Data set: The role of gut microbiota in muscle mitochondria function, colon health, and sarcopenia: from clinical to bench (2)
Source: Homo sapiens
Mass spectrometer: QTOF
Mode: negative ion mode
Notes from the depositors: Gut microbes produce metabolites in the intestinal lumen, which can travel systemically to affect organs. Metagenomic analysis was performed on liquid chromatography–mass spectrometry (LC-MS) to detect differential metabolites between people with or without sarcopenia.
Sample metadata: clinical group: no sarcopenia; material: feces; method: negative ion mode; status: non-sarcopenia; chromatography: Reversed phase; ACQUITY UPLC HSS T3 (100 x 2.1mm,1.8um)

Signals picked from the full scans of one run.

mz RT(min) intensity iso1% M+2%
159.940 8.26 2.6e2 - -
185.118 8.28 2.9e2 - -
449.243 8.29 8.5e2 - -
552.125 8.29 6.4e2 - -
531.201 8.29 5.1e2 - -
554.121 8.29 4.6e2 - -
487.272 8.29 3.8e2 - -
451.239 8.29 3.6e2 - -
473.287 8.30 9.0e2 - -
805.556 8.30 4.4e2 - -
573.194 8.30 3.8e2 - -
556.347 8.30 3.5e2 - -
491.208 8.30 3.3e2 - -
422.266 8.31 1.2e3 - -
434.266 8.31 6.0e2 - -
422.218 8.31 3.4e2 - -
570.326 8.31 3.0e2 - -
284.931 8.31 2.6e2 - -
389.199 8.32 9.3e2 - -
389.268 8.34 8.3e2 - -
494.294 8.34 7.4e2 50 41
535.306 8.34 5.1e2 - -
425.245 8.34 3.1e2 - -
556.284 8.34 2.8e2 - -
896.664 8.35 1.1e3 43 -
534.303 8.35 8.3e2 - -
534.266 8.35 6.7e2 55 -
498.324 8.35 5.6e2 - -
519.342 8.35 4.8e2 - -
597.175 8.35 4.5e2 - -
435.329 8.36 1.1e3 - -
895.659 8.36 1.1e3 - -
171.139 8.36 1.1e3 - -
315.253 8.36 9.6e2 - -
576.253 8.36 5.1e2 - -
599.173 8.36 4.7e2 - -
518.338 8.36 8.4e2 - -
578.344 8.39 4.1e2 - -
551.302 8.41 3.8e2 - -
241.793 8.43 7.1e2 - -
